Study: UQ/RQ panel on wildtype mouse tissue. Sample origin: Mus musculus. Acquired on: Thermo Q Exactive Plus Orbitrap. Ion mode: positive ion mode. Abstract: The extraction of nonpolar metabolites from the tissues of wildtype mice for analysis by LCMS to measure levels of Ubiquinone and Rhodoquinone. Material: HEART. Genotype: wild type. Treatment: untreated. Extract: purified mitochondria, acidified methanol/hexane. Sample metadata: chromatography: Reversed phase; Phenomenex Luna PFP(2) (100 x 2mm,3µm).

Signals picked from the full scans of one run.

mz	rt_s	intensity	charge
747.253	32	5.7e4	-
666.250	32	4.0e4	-
710.291	32	4.4e4	-
621.169	32	2.3e4	-
781.259	33	4.7e4	-
774.188	33	4.5e4	-
932.353	33	2.7e4	-
639.173	33	2.0e4	-
950.356	33	1.6e4	-
622.254	33	1.5e4	-
758.223	33	5.5e4	-
797.216	33	4.0e4	-
868.329	33	3.2e4	-
722.239	33	3.1e4	-
834.249	33	2.2e4	-
670.237	33	2.1e4	-
759.164	33	3.1e4	-
803.223	33	2.8e4	-
618.135	33	2.2e4	-
787.243	33	1.5e4	-
729.317	33	1.5e4	-
784.296	33	1.4e4	-
641.178	33	4.3e4	1
650.209	33	4.0e4	-
634.112	33	3.1e4	-
693.097	33	2.9e4	-
627.162	33	2.8e4	-
689.211	33	2.8e4	-
688.165	33	2.4e4	-
664.209	33	2.2e4	-
672.209	33	2.0e4	-
647.189	33	2.0e4	-
682.164	33	1.8e4	-
636.112	33	1.6e4	-
692.195	33	1.4e4	-
677.113	33	1.9e4	-
624.155	33	1.5e4	-
683.135	33	1.7e4	-
679.127	33	1.5e4	-
711.072	34	2.4e4	-
677.124	34	1.7e4	-
713.069	34	2.9e4	-
709.075	34	1.6e4	-
620.350	35	5.5e4	1
814.542	35	1.4e4	-
708.391	36	1.6e4	-
664.363	36	2.9e4	-
684.199	36	3.6e4	-
925.510	36	1.4e4	-
910.550	36	1.8e4	-
814.530	37	2.4e4	-
747.576	37	1.4e4	-
678.477	38	1.8e4	-
834.261	38	2.0e4	-
680.485	38	1.9e4	-
665.465	38	1.8e4	-
813.543	38	2.5e4	-
634.457	38	1.8e4	-
846.620	38	2.0e4	-
767.554	38	1.5e4	-
880.599	39	1.8e4	-
742.540	39	1.7e4	-
820.599	39	1.8e4	-
789.621	39	3.6e4	-
621.182	39	1.5e4	-
830.564	39	1.5e4	-
913.626	39	1.8e4	-
616.465	40	2.2e4	1
813.691	40	2.8e4	-
610.179	40	2.3e4	-
958.624	40	1.6e4	-
608.291	40	1.5e4	-
912.640	40	2.1e4	-
600.305	40	1.4e4	-
833.594	41	3.5e4	-
623.227	41	2.2e4	-
870.586	41	1.8e4	-
693.297	41	2.5e4	-
913.632	41	2.3e4	-
814.671	41	1.7e4	-
911.642	41	4.3e4	-
796.565	41	1.9e4	1
957.626	41	1.7e4	-
902.751	41	1.5e4	-
785.578	41	2.3e4	-
670.323	41	1.9e4	-
844.674	41	1.9e4	-
984.638	41	1.9e4	1
756.556	41	1.5e4	-
674.509	41	1.5e4	1
809.421	42	4.9e4	1
792.411	42	1.6e4	-
737.262	42	4.2e4	1
691.331	42	3.6e4	-
669.332	42	2.5e4	-
928.771	42	2.1e4	-
759.223	42	3.8e4	-
764.394	42	1.9e4	1
623.369	42	6.0e4	1
693.307	42	2.6e4	1
